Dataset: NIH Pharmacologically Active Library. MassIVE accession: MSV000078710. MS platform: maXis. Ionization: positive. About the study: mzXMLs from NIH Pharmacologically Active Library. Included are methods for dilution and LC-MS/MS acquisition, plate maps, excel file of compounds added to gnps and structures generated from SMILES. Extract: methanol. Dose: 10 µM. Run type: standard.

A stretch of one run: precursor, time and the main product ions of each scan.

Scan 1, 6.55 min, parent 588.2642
# Ion m/z,Intensity
151.1473,7
160.0108,8
175.0694,14
201.0613,9
210.0585,5
214.1224,6
228.0722,6
250.1742,6
272.1224,7
273.1314,6
288.1515,6
300.1810,6
301.1380,8
302.1256,7
309.1985,10
309.2078,5
314.1794,7
333.9339,5
350.1145,7
352.9133,6
367.1812,7
378.8983,7
380.1624,6
394.1806,5
406.1992,7
441.1925,6
474.0235,7
485.2655,6
488.1988,7
489.1756,6
516.1733,11
532.3498,6
542.1904,7
542.4592,6
586.5347,6
588.2687,100

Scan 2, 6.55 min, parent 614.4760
# Ion m/z,Intensity
133.0811,74
134.0950,68
175.0878,66
177.1146,59
178.1217,53
184.8816,47
188.0479,78
189.1085,44
220.9505,56
221.1311,49
224.1097,69
237.0963,65
259.9394,47
265.1712,56
268.0695,51
272.8716,62
285.1119,68
301.1472,65
304.9970,56
309.2001,59
310.2109,50
311.2896,63
329.2367,56
343.3359,60
349.2064,47
365.2310,74
366.1826,72
368.3481,100
371.2237,69
412.8695,57
469.2557,54
500.1630,62
531.3812,49
535.2193,46
535.4173,54
553.3472,87

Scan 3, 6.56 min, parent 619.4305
# Ion m/z,Intensity
45.0554,2
139.0540,2
199.0596,2
200.1000,2
216.1368,2
261.1410,2
264.0309,2
270.0873,2
284.1884,3
290.7284,2
315.9989,2
321.0895,2
331.6790,2
337.1496,2
354.0509,2
355.1116,2
381.7357,2
386.1193,2
391.3032,2
395.3651,2
404.2640,2
414.4807,2
437.2359,3
449.0030,2
454.2443,2
454.9453,2
459.0415,2
475.8236,3
481.5632,2
496.9321,2
554.7668,2
562.0901,2
567.9663,3
601.9151,2
607.2790,2
619.4367,100

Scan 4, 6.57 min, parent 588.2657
# Ion m/z,Intensity
160.0127,5
170.9565,9
184.8870,6
203.1098,5
208.1014,5
213.1129,10
227.1263,6
228.0782,7
234.9985,7
239.9798,5
245.1505,6
256.0646,8
280.2229,6
286.0874,9
288.1548,5
289.2133,6
301.1440,9
309.1949,5
314.1730,10
314.8218,5
328.0171,7
328.1882,9
331.2313,5
335.1353,6
342.2046,5
347.1785,6
350.1071,5
394.1750,5
427.2365,6
451.2326,6
458.1592,5
483.7890,6
505.2281,6
516.1934,6
569.7703,6
588.2703,100

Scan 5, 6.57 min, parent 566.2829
# Ion m/z,Intensity
96.0792,24
109.0453,26
109.0961,27
123.0459,24
123.1158,28
129.9828,25
138.0251,33
151.0379,34
175.0883,26
178.0669,24
192.1152,81
192.9958,24
193.1230,23
195.0947,25
195.1404,68
196.1414,23
237.1392,29
241.1313,26
263.1519,24
311.2975,85
330.1496,100
331.1485,23
345.0678,23
356.1169,24
368.3538,80
369.3542,35
371.2275,24
376.1679,26
418.2375,27
425.1983,25
470.1875,26
520.2728,61
521.2735,24
563.3721,45
564.3892,31
566.2845,63

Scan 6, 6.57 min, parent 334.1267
# Ion m/z,Intensity
57.9505,22
97.0984,22
117.0702,24
117.0896,28
119.0491,26
121.0598,20
122.0627,25
128.0589,21
131.0789,23
132.0515,20
147.0642,45
156.0139,21
158.0992,20
161.1142,26
171.1622,23
172.1087,27
174.0885,25
184.9032,31
195.0752,23
198.0738,23
217.0712,27
223.0532,21
230.1359,20
234.1328,21
235.0565,22
238.0947,24
240.2666,22
243.0359,20
260.0569,37
262.0585,43
266.1313,100
281.1559,31
282.1487,26
316.1192,41
318.1254,21
332.3318,37

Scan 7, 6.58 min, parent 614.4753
# Ion m/z,Intensity
51.0462,80
53.0392,84
99.9830,78
133.0874,78
139.0728,100
148.0119,73
177.1058,82
184.8572,86
226.9404,100
240.1525,57
259.1762,90
264.9275,82
282.1988,84
319.1193,71
331.1101,67
335.1243,67
342.0868,82
345.2823,76
358.8384,47
367.2155,73
367.7459,59
368.3462,49
375.2960,65
382.2337,76
416.2291,63
429.9520,59
454.8761,55
470.2220,86
498.0419,86
504.9948,65
509.3344,75
536.0070,76
537.7780,59
573.4059,75
575.4380,65
612.8983,76

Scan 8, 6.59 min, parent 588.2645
# Ion m/z,Intensity
103.0978,17
153.0374,13
155.0260,15
160.0147,16
160.0372,15
175.0692,16
176.0796,26
179.0314,16
201.0387,15
238.1856,13
257.1136,13
259.1250,12
272.1159,18
295.1823,16
309.2106,18
315.0197,20
323.1866,15
329.2295,14
333.1888,13
352.1473,14
352.1772,15
373.7745,15
374.4174,13
375.1573,22
378.8906,16
386.0764,13
395.2228,13
406.0148,20
432.4071,15
480.6509,24
491.6838,14
504.2489,24
529.4332,14
530.2624,16
549.3047,19
588.2711,100

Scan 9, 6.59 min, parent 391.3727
# Ion m/z,Intensity
95.0565,14
107.9784,13
114.0980,14
122.0710,100
122.9749,3
123.0725,7
133.9798,6
185.0467,7
186.8952,12
189.1797,12
221.0482,12
225.0523,9
237.1577,12
243.0328,9
250.1653,7
259.1570,11
264.1571,8
270.3177,23
303.7539,13
307.2328,11
337.7567,10
367.1012,9
374.1825,8
389.2487,8

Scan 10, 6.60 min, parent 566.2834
# Ion m/z,Intensity
109.0462,32
121.0971,44
125.0963,41
135.0747,39
136.0845,40
136.8169,50
147.0618,35
149.1292,44
151.0411,54
151.1443,35
163.0705,33
175.0875,38
178.0605,37
180.1037,33
191.1422,34
194.1229,33
195.9408,36
213.1391,42
234.1298,50
236.1319,45
268.2000,49
298.1911,40
311.2510,33
311.2911,34
313.8232,36
330.1503,53
389.2507,36
402.4053,34
441.2344,33
520.2802,100
520.3048,36
521.2716,35
548.2701,36
549.2394,37
564.3734,64
566.2883,34

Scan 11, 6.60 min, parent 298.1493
# Ion m/z,Intensity
98.9548,22
105.8606,29
115.0568,23
130.0691,36
131.0789,25
131.1701,21
136.0489,37
145.0676,29
147.0835,28
148.0894,19
156.8902,25
161.0990,23
170.0515,31
172.1035,28
178.0634,20
180.0262,21
181.0826,24
184.0748,26
184.1113,32
193.0539,24
198.0640,28
198.1144,19
199.0583,83
203.8850,35
210.1018,26
211.1288,30
212.1436,21
213.0752,21
217.9931,28
225.0732,31
226.0807,26
236.1105,25
242.0900,100
243.2066,31
254.0747,26
282.1153,27

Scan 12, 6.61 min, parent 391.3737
# Ion m/z,Intensity
87.9552,13
95.0597,10
96.0598,14
104.9044,9
122.0703,100
122.1024,12
123.0707,12
123.0845,12
146.0956,9
149.0248,11
162.9054,10
177.9015,13
183.9492,17
184.8871,12
204.7928,8
214.1546,13
217.1242,16
236.1504,10
266.9987,10
270.3100,20
288.8414,16
290.8780,15
294.0606,6
294.1903,8
295.1880,9
299.2819,14
299.8296,16
305.0529,9
307.1528,7
309.6695,12
329.1647,10
340.3113,13
344.1481,8
345.1568,13
389.1764,9
389.2510,13

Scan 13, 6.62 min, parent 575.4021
# Ion m/z,Intensity
140.9831,100
155.0757,42
169.8991,46
178.0555,63
181.1738,28
188.7995,60
216.0579,49
223.1247,51
236.9188,63
250.1843,67
288.9124,53
290.8372,74
314.1867,56
316.8631,60
322.8863,88
331.4002,54
334.8514,54
348.2849,56
353.0408,46
361.1612,75
366.1677,51
417.0582,54
446.2283,63
464.6540,49
486.5032,68
489.3125,51
494.2473,70
529.0259,72
533.3748,60
535.4016,77
546.0956,35
567.9146,32
568.5883,44
573.2872,33
573.3682,58
573.4540,58

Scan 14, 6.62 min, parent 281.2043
# Ion m/z,Intensity
109.9377,52
119.9347,32
121.0249,37
121.0950,47
145.0869,33
149.0256,100
149.0892,51
150.0240,39
156.0811,25
157.0549,24
159.9517,14
165.1154,53
171.0087,19
171.1102,32
171.9079,37
172.1080,51
184.1112,38
185.1145,44
186.1179,30
189.0758,42
192.1121,38
196.1109,61
240.9152,66
248.8387,46
263.2361,34

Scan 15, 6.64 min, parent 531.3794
# Ion m/z,Intensity
58.9746,11
90.8781,9
105.0023,11
117.0337,9
139.0541,9
149.1280,10
150.0242,10
203.1894,17
217.9432,10
220.1142,13
231.9543,9
232.9679,10
233.8498,7
235.9210,10
250.1874,9
268.9079,12
289.6978,9
307.7390,11
338.1703,13
349.1845,10
354.8456,11
361.1725,9
407.1267,9
427.2532,13
427.5125,11
433.7701,6
447.0653,15
464.1735,12
468.3812,12
472.1666,9
475.3378,10
486.2704,5
489.7572,6
510.5034,12
529.4334,8
531.3855,100

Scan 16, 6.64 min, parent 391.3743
# Ion m/z,Intensity
70.8788,42
93.0137,30
95.0635,53
120.0721,20
122.0712,100
130.0601,45
144.0697,38
147.0064,45
149.0245,43
159.1220,47
174.0912,29
194.0943,47
237.1455,36
241.1345,35
243.0888,44
247.0334,41
249.7941,21
252.1653,47
270.3175,54
278.0449,29
287.0344,46
292.1795,34
294.0811,35
299.3163,42
332.2595,43
335.2740,35
343.8705,30
355.3332,31
389.2705,28

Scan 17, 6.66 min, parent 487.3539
# Ion m/z,Intensity
104.0498,5
117.0530,6
121.1036,6
128.0701,7
129.0495,6
144.9357,7
145.0460,7
162.0477,7
174.1330,7
174.8640,5
177.1587,7
180.9459,5
187.1509,7
204.9435,6
278.2072,5
284.0071,5
290.2058,5
297.2534,7
314.0064,4
336.1160,6
349.2806,5
354.2011,5
371.2657,8
376.0172,8
378.3559,7
385.1654,9
390.2525,6
399.2689,5
401.2241,7
416.9438,6
419.7488,5
424.2711,6
475.1854,6
484.7612,9
485.2477,5
487.3557,100

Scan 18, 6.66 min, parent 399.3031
# Ion m/z,Intensity
107.0022,10
114.0894,10
121.0992,9
129.9850,6
143.8737,4
152.1423,7
157.0896,7
162.9077,11
175.0088,7
190.9192,11
198.9079,8
207.2122,7
217.1738,8
218.0488,6
229.1856,8
236.9614,5
240.1740,11
254.9160,6
260.1158,8
269.8386,11
278.8783,10
280.1728,8
289.1658,9
293.7907,8
317.2029,7
318.1891,7
338.1553,9
358.2201,6
359.2229,5
366.3158,9
375.2534,7
377.1219,5
382.3580,9
396.4184,6
397.4217,8
399.3063,100

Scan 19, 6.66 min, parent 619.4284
# Ion m/z,Intensity
53.9739,12
97.0630,8
106.0593,11
162.9306,10
165.8860,11
219.1700,12
226.9583,12
257.2028,11
270.1035,11
281.7271,14
282.1051,12
304.1493,14
312.9139,10
316.3456,8
327.1848,11
329.2112,15
329.2437,10
336.2766,8
374.7870,13
406.3154,13
419.0110,8
425.7524,17
426.7633,15
428.3396,10
457.2860,10
475.7149,11
490.8276,10
497.3934,11
519.6774,10
530.4775,11
577.4449,12
594.4036,11
603.5322,8
617.4348,9
617.6179,12
619.4327,100

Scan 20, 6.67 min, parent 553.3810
# Ion m/z,Intensity
107.0825,51
115.9616,39
184.8896,36
184.9494,42
188.0697,38
197.1349,38
213.9418,66
224.0649,48
225.8890,47
247.1207,32
254.8460,45
264.1957,27
267.1935,34
282.0516,30
301.1956,34
301.2232,53
313.1786,50
314.1669,34
340.3292,57
340.7369,31
367.8832,48
392.0830,28
392.7690,43
405.2529,44
410.2124,27
416.7691,33
421.7085,39
436.7469,27
445.7989,39
472.9189,29
484.8094,41
495.3358,28
550.3435,100
551.3513,31
551.4133,29
553.3730,31

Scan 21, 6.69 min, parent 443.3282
# Ion m/z,Intensity
95.0906,7
101.9771,4
105.0654,5
109.1044,5
143.9263,6
149.0210,5
151.1473,7
161.0939,9
170.1013,5
176.0980,4
179.1086,3
214.1136,6
230.9095,6
232.2088,4
236.9859,3
254.7699,5
255.8958,6
257.2635,4
267.2912,4
302.1325,4
311.8516,7
321.1322,8
321.9674,5
331.0376,5
343.0077,5
345.1343,4
359.0533,7
361.8648,8
369.9668,8
375.8321,3
389.2466,3
397.1520,7
428.1255,5
443.3327,100

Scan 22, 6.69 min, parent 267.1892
# Ion m/z,Intensity
98.9847,62
100.9866,47
126.0866,48
128.0656,38
171.0999,47
172.1113,42
175.0035,34
184.1110,47
184.8842,49
197.1128,100
202.1733,5
208.0928,20
208.1531,23
220.0756,17
221.1103,38
235.0748,35
236.1318,53
238.1179,33

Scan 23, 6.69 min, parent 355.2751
# Ion m/z,Intensity
60.9273,18
99.0478,20
105.0328,16
110.0670,33
131.0174,24
159.0391,18
201.0838,20
265.1996,30
267.1350,20
300.1809,25
311.0016,19
324.1748,22
355.2792,100

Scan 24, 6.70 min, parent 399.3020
# Ion m/z,Intensity
95.0848,8
97.0611,10
99.0419,7
107.9660,10
123.1206,10
134.9399,6
135.1134,9
139.8838,6
147.1149,7
148.9651,7
158.9939,10
164.9542,7
175.0141,8
188.1108,8
203.0787,8
205.8336,7
206.9144,7
231.0090,8
233.8892,6
254.1413,7
263.1519,7
267.0798,8
277.8158,7
278.1078,7
280.2562,8
285.1523,6
286.1581,8
314.2606,10
352.0688,6
362.3307,7
378.8906,6
384.3175,8
396.2998,7
396.4266,6
397.4245,7
399.3058,100

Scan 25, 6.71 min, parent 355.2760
# Ion m/z,Intensity
113.9641,29
145.0628,27
150.0945,30
162.0503,25
163.0324,26
184.8843,26
186.9224,29
197.0848,32
200.9315,16
234.1389,14
246.0988,21
246.2268,35
255.2944,35
282.1420,8
293.2691,29
299.1371,12
299.2713,14
312.2526,21
355.2806,100

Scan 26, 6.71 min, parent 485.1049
# Ion m/z,Intensity
139.0775,41
143.0037,89
147.0256,33
160.1090,76
166.0809,44
191.0238,65
201.8580,67
209.0299,81
225.0523,100
242.1957,96
257.8513,83
285.0347,50
295.9578,83
301.1785,59
301.7833,59
309.2666,59
313.1712,78
325.2868,87
327.0914,83
335.2592,94
343.4208,72
345.3452,69
391.3427,76
399.1101,37
403.2962,83
413.8934,41
415.2592,56
420.1937,54
435.2303,48
455.2668,61
464.4348,61
466.3112,67
466.4359,76
482.4285,52
483.2508,52
485.1065,83

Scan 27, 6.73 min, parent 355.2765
# Ion m/z,Intensity
95.0829,85
109.0524,64
113.0776,90
137.1337,54
157.0972,78
159.0315,66
159.0491,20
167.0776,58
169.0852,58
180.9995,54
196.1079,41
204.1010,53
222.9134,46
225.0433,86
243.1041,37
247.1740,22
267.1838,42
271.0826,14
275.2406,100
284.0642,42
305.0665,61
318.1573,61
324.8166,59
337.0143,49
339.3203,34
353.2087,61

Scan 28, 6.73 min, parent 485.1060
# Ion m/z,Intensity
123.1117,49
135.8802,29
136.1216,48
137.1384,66
147.9998,48
167.1394,42
168.0516,71
179.1725,53
185.8842,39
209.8854,70
301.0437,73
319.0277,30
333.0397,36
335.8169,29
351.0014,58
384.9585,42
412.2185,31
422.8252,43
453.2262,42
456.4102,53
465.7868,43
478.1187,45
482.0437,29
482.4021,40
482.4371,35
485.1112,100

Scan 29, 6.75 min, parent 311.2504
# Ion m/z,Intensity
158.9111,71
168.1703,96
204.0754,55
212.1435,67
294.1593,78
304.1772,100

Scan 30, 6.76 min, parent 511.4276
# Ion m/z,Intensity
69.9883,19
121.0636,100
122.0653,29
161.0813,15
163.1416,17
170.9877,27
184.8842,29
202.8886,21
205.1915,16
208.7853,19
215.1955,15
231.0456,15
241.7931,20
241.9448,21
242.1270,87
243.1165,21
244.1386,15
287.1656,25
305.0943,24
327.3181,16
328.2946,16
354.3355,20
356.2639,18
391.2598,15
404.1959,24
404.7803,15
414.8454,25
443.3146,15
456.1631,17
493.4771,17
508.4812,20
509.4196,18

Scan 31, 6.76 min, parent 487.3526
# Ion m/z,Intensity
87.1059,10
145.0460,45
164.0275,100
177.8668,98
182.0051,33
191.1393,92
193.1617,69
214.8598,90
215.1488,88
224.1603,90
231.0002,78
245.1286,88
282.1352,98
283.1324,49
289.7382,63
290.1584,65
291.1187,10
305.0908,74
308.2278,57
311.2544,57
338.1700,94
340.1163,59
361.7285,47
365.1511,53
371.7146,78
374.3479,59
403.8358,65
417.2041,61
420.1649,86
481.0260,33
485.7039,78

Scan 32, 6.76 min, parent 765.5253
# Ion m/z,Intensity
184.8923,7
185.0764,6
198.1479,7
212.1609,8
217.0800,5
219.1995,8
220.9505,8
252.1872,6
263.1873,5
298.0398,6
313.1746,6
371.1584,6
382.8292,6
419.7285,5
420.7486,5
421.2795,5
454.8760,6
483.3950,6
525.4423,9
537.3717,7
563.6010,6
569.9934,6
611.8884,7
629.6665,6
633.4222,5
640.1030,8
665.7606,7
669.5561,5
679.8859,6
691.2993,5
699.3136,5
719.5007,7
724.7853,6
758.6684,6
763.5391,6
765.5317,100

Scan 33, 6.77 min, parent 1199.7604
# Ion m/z,Intensity
194.1172,25
219.1700,26
239.9828,28
257.1901,34
270.1723,23
278.1940,25
301.1784,26
312.3122,32
378.1973,25
411.8394,24
499.3130,35
505.2011,27
513.2138,32
542.4916,24
549.6684,23
553.3845,30
597.8005,22
637.6178,24
664.7748,25
705.2001,25
712.2841,35
755.4865,22
766.2089,26
771.0649,21
772.7294,22
791.1239,42
804.2162,25
806.5548,28
839.1317,22
900.5848,25
900.6506,26
902.0608,28
973.1486,22
1023.7803,25
1144.8278,29
1199.7743,100

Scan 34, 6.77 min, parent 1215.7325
# Ion m/z,Intensity
151.1399,59
158.9663,84
219.0434,48
270.9744,76
300.0947,100
305.0143,74
313.1922,69
386.1818,78
411.3057,74
440.3567,55
494.6584,50
513.2634,52
532.3818,65
553.4547,67
554.4432,53
555.3950,74
576.9811,59
590.2232,71
601.3681,59
602.6036,67
639.1718,62
698.7769,59
711.8916,52
752.3932,59
780.9120,67
795.9234,52
809.3497,67
821.7181,57
835.1178,59
938.5295,52
1005.0223,74
1006.6194,57
1165.6235,55
1167.8739,59
1202.5391,52
1213.7675,55

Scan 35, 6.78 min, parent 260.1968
# Ion m/z,Intensity
58.9824,2
62.0511,2
66.9449,3
69.9684,3
74.0521,2
85.0341,2
92.0468,3
102.9139,3
135.0972,2
137.9881,3
146.0618,2
146.0877,2
148.0773,2
157.0997,3
167.0622,3
172.1192,3
174.1278,2
188.1052,7
189.1142,3
202.1267,3
204.1291,5
205.1431,3
214.1221,3
217.1459,3
220.1140,2
228.1416,6
229.1444,8
230.1524,23
231.1545,2
235.1162,4
236.1257,2
244.1686,100
245.1746,46
246.1788,7
247.1747,2
260.1996,39

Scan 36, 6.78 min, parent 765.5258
# Ion m/z,Intensity
140.0792,9
256.9316,7
262.1712,5
292.8840,7
333.2322,7
356.3692,6
368.9874,6
374.0438,9
374.8758,6
376.2490,6
393.1006,6
404.2199,7
409.1570,5
410.2448,5
415.0644,7
421.4021,7
429.2588,7
465.8041,9
480.1708,7
508.2299,6
519.4689,8
564.8304,5
567.6152,7
569.3284,5
589.2227,6
598.8084,7
624.3438,6
688.1630,7
709.2123,6
716.6580,7
745.4810,6
748.7180,7
760.2098,8
763.1927,6
763.9242,7
765.5295,100

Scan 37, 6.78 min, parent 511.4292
# Ion m/z,Intensity
91.0146,10
121.0646,100
158.9613,12
162.0908,11
165.1588,8
169.8963,10
177.1270,10
187.8351,8
194.1533,7
197.9659,9
208.0124,8
223.1364,9
230.1419,9
242.1284,37
243.1327,38
246.8674,11
255.2180,12
281.1866,11
300.8331,14
304.2258,7
318.7896,9
329.1969,8
341.7776,8
353.8412,13
356.0800,10
371.2658,12
382.2414,11
386.3814,7
399.4122,11
415.7946,8
469.3462,7
483.3075,8
484.2137,8
509.3748,7

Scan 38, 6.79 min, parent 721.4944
# Ion m/z,Intensity
151.1473,5
184.8897,5
249.9103,6
269.8649,9
272.8716,5
274.0433,4
311.2544,4
319.9278,3
321.9496,5
328.1829,4
335.1498,4
361.2176,4
365.1854,5
393.2151,4
413.1283,3
414.2581,4
427.2981,3
428.3026,4
436.3187,3
457.3756,6
481.0741,5
484.1699,4
499.3976,6
525.2690,4
593.6033,5
611.7211,4
636.3922,4
661.2643,5
662.2371,4
683.6852,4
685.4371,4
711.3979,5
716.2957,5
719.1485,4
719.4848,4
721.5027,100

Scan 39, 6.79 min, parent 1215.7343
# Ion m/z,Intensity
68.8854,96
133.9705,66
259.0608,51
273.1741,74
310.2088,79
313.2733,55
315.2386,92
322.8073,74
368.0551,72
396.9379,72
414.8333,57
416.1031,81
441.2928,60
442.2006,72
473.1052,79
477.3226,77
545.2349,77
601.0656,51
606.1709,74
629.7016,87
660.6298,77
667.6313,100
699.5506,55
755.7383,87
756.5648,70
763.6547,64
771.4630,57
790.9617,77
795.5922,70
796.5750,53
797.5696,55
837.9214,49
865.9107,49
919.5047,62
1054.3971,53
1195.3510,62

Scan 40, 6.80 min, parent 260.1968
# Ion m/z,Intensity
46.0333,4
53.9915,4
74.0555,4
106.0675,5
117.0745,5
119.9825,4
123.9257,4
141.0562,4
172.1034,4
173.0814,4
175.0983,4
176.1465,4
188.1052,4
191.0567,4
193.1257,4
193.2115,4
195.2503,4
203.1276,7
204.1335,4
214.1259,4
215.1315,5
216.1250,4
217.1484,8
219.8394,4
228.1379,16
229.1422,9
230.1550,33
231.1575,8
232.9130,4
235.1207,7
241.1899,4
244.1681,91
245.1750,50
256.8295,4
260.1985,100
